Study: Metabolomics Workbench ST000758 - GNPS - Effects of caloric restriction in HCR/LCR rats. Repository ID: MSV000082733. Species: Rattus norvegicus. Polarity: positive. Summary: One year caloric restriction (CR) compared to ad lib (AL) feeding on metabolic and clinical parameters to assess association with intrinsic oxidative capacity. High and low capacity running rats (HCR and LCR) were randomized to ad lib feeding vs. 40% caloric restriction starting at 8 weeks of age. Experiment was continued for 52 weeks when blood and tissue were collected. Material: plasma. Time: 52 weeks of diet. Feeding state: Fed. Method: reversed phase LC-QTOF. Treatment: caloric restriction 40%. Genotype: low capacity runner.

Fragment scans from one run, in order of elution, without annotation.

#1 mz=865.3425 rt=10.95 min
  564.540, Intensität 30
  565.566, Intensität 40
  566.564, Intensität 4
  579.535, Intensität 100
  580.537, Intensität 9
  590.551, Intensität 22
  591.564, Intensität 6
  847.807, Intensität 16

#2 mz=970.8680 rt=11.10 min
  369.352, Intensität 4
  370.354, Intensität 5
  371.356, Intensität 2
  599.501, Intensität 14
  671.595, Intensität 4
  673.609, Intensität 24
  675.631, Intensität 3
  953.786, Intensität 5
  953.846, Intensität 9
  970.875, Intensität 100

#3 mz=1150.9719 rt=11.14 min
  335.219, Intensität 2
  369.350, Intensität 18
  429.372, Intensität 18
  431.382, Intensität 2
  685.561, Intensität 3
  747.594, Intensität 4
  1115.936, Intensität 23
  1132.928, Intensität 2
  1133.940, Intensität 28
  1150.959, Intensität 100

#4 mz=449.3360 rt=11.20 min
  59.063, Intensität 50
  102.129, Intensität 6
  449.336, Intensität 100

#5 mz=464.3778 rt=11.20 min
  74.100, Intensität 73
  88.110, Intensität 27
  139.093, Intensität 15
  149.022, Intensität 28
  341.014, Intensität 23
  343.016, Intensität 23
  431.084, Intensität 100
  447.113, Intensität 26
  447.134, Intensität 53
  447.331, Intensität 20

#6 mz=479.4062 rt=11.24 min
  88.113, Intensität 100
  89.117, Intensität 28

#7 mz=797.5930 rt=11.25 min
  309.211, Intensität 18
  369.235, Intensität 11
  369.350, Intensität 93
  387.242, Intensität 9
  523.480, Intensität 13
  552.496, Intensität 28
  737.574, Intensität 100
  755.593, Intensität 16
  755.616, Intensität 8
  797.583, Intensität 25

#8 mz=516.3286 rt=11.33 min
  88.114, Intensität 7
  102.130, Intensität 100
  330.215, Intensität 9
  369.342, Intensität 29
  499.339, Intensität 22

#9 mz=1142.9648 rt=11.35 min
  369.349, Intensität 5
  417.388, Intensität 3
  429.370, Intensität 100
  445.367, Intensität 39
  462.393, Intensität 3
  1107.898, Intensität 3
  1125.937, Intensität 16
  1142.958, Intensität 36

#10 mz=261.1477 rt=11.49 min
  98.976, Intensität 100
  99.981, Intensität 52
  116.985, Intensität 19
  117.989, Intensität 17
  140.003, Intensität 22
  141.010, Intensität 23
  158.992, Intensität 36
  159.997, Intensität 46
  201.034, Intensität 19
  226.178, Intensität 20

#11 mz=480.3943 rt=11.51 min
  88.113, Intensität 100
  89.116, Intensität 33
  90.121, Intensität 3
  102.129, Intensität 5
  223.064, Intensität 4
  281.057, Intensität 2
  297.080, Intensität 4
  445.365, Intensität 11
  463.377, Intensität 11
  480.394, Intensität 67

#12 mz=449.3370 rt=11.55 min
  59.063, Intensität 55
  102.125, Intensität 3
  102.132, Intensität 3
  149.019, Intensität 3
  275.090, Intensität 1
  449.331, Intensität 100

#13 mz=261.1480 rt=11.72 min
  98.975, Intensität 100
  99.980, Intensität 23
  140.004, Intensität 19
  141.004, Intensität 20
  141.043, Intensität 12
  159.000, Intensität 32
  160.001, Intensität 22
  178.008, Intensität 15
  200.997, Intensität 19
  244.168, Intensität 14

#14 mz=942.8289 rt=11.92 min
  369.351, Intensität 100
  430.380, Intensität 3
  431.382, Intensität 9
  495.414, Intensität 8
  495.436, Intensität 3
  925.795, Intensität 13
  942.830, Intensität 44

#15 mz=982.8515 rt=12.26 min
  165.090, Intensität 3
  369.350, Intensität 66
  429.373, Intensität 2
  430.380, Intensität 3
  431.387, Intensität 41
  535.447, Intensität 9
  597.486, Intensität 3
  965.732, Intensität 12
  965.828, Intensität 39
  982.855, Intensität 100

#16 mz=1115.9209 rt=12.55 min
  452.359, Intensität 3
  615.472, Intensität 19
  685.548, Intensität 8
  686.558, Intensität 3
  687.564, Intensität 2
  963.808, Intensität 23
  1044.846, Intensität 5
  1098.969, Intensität 1
  1112.355, Intensität 1
  1115.929, Intensität 100

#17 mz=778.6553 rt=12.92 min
  221.047, Intensität 11
  237.042, Intensität 9
  473.326, Intensität 15
  479.300, Intensität 4
  491.340, Intensität 18
  725.606, Intensität 6
  731.578, Intensität 4
  743.617, Intensität 98
  761.627, Intensität 27
  778.654, Intensität 100

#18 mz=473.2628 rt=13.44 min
  59.063, Intensität 17
  88.111, Intensität 3
  103.130, Intensität 4
  301.142, Intensität 5
  413.213, Intensität 3
  413.264, Intensität 93
  414.259, Intensität 10
  415.258, Intensität 4
  415.276, Intensität 5
  473.262, Intensität 100

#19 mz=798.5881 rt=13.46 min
  113.132, Intensität 3
  149.023, Intensität 18
  167.034, Intensität 7
  261.147, Intensität 3
  279.159, Intensität 10
  391.283, Intensität 100
  408.309, Intensität 5
  738.427, Intensität 3
  780.545, Intensität 3
  798.581, Intensität 21

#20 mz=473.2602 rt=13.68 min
  59.063, Intensität 15
  88.114, Intensität 4
  102.129, Intensität 2
  301.139, Intensität 5
  369.005, Intensität 2
  413.015, Intensität 2
  413.266, Intensität 92
  414.263, Intensität 7
  415.271, Intensität 9
  473.263, Intensität 100

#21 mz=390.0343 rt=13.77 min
  88.113, Intensität 38
  181.016, Intensität 25
  255.036, Intensität 15
  263.233, Intensität 22
  294.911, Intensität 27
  303.968, Intensität 17
  355.069, Intensität 32
  355.257, Intensität 19
  355.284, Intensität 100
  373.311, Intensität 83

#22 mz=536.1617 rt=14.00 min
  147.067, Intensität 4
  221.081, Intensität 6
  281.050, Intensität 60
  299.062, Intensität 9
  326.964, Intensität 9
  415.036, Intensität 14
  475.919, Intensität 3
  503.101, Intensität 22
  519.139, Intensität 20
  536.164, Intensität 100

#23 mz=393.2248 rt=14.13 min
  57.072, Intensität 4
  71.087, Intensität 5
  149.023, Intensität 100
  150.026, Intensität 90
  151.028, Intensität 56
  167.034, Intensität 12
  168.037, Intensität 13
  169.039, Intensität 10
  280.163, Intensität 7
  281.165, Intensität 10

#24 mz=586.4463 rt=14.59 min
  89.060, Intensität 1
  133.086, Intensität 3
  177.110, Intensität 1
  195.032, Intensität 3
  313.274, Intensität 6
  415.246, Intensität 3
  526.217, Intensität 4
  551.501, Intensität 18
  569.425, Intensität 17
  586.448, Intensität 100

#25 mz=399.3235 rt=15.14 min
  88.113, Intensität 4
  173.097, Intensität 6
  256.964, Intensität 15
  296.290, Intensität 8
  299.156, Intensität 4
  338.966, Intensität 46
  339.157, Intensität 8
  356.976, Intensität 10
  381.312, Intensität 19
  399.323, Intensität 100

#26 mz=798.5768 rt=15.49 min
  113.132, Intensität 2
  149.023, Intensität 19
  167.033, Intensität 6
  261.148, Intensität 3
  279.159, Intensität 9
  391.283, Intensität 100
  408.310, Intensität 3
  798.585, Intensität 17

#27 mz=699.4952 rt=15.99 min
  309.132, Intensität 1
  369.353, Intensität 1
  579.531, Intensität 22
  592.379, Intensität 1
  601.513, Intensität 26
  639.092, Intensität 1
  639.164, Intensität 3
  657.187, Intensität 2
  664.623, Intensität 2
  699.494, Intensität 100

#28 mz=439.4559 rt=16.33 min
  88.113, Intensität 100
  102.129, Intensität 14
  214.956, Intensität 14
  227.022, Intensität 5
  256.964, Intensität 6
  319.194, Intensität 9
  352.114, Intensität 15
  352.357, Intensität 14
  422.356, Intensität 19
  439.457, Intensität 58

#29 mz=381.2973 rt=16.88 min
  88.114, Intensität 6
  102.129, Intensität 11
  103.131, Intensität 5
  260.956, Intensität 11
  278.970, Intensität 4
  280.096, Intensität 6
  320.946, Intensität 7
  321.017, Intensität 6
  364.287, Intensität 3
  381.299, Intensität 100

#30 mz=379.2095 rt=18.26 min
  149.023, Intensität 18
  172.944, Intensität 16
  214.954, Intensität 100
  232.963, Intensität 20
  256.964, Intensität 26
  258.964, Intensität 21
  274.973, Intensität 9
  275.007, Intensität 10
  276.956, Intensität 10
  319.004, Intensität 9

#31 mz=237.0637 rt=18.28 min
  98.976, Intensität 100
  116.968, Intensität 9
  116.986, Intensität 9
  158.995, Intensität 70
  159.032, Intensität 27
  177.005, Intensität 19
  177.044, Intensität 11
  195.036, Intensität 10
  219.052, Intensität 14
  219.090, Intensität 14

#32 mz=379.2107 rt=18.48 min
  149.023, Intensität 15
  172.943, Intensität 17
  214.954, Intensität 100
  232.966, Intensität 14
  256.964, Intensität 27
  257.001, Intensität 9
  258.959, Intensität 17
  275.011, Intensität 11
  276.973, Intensität 9
  318.991, Intensität 10
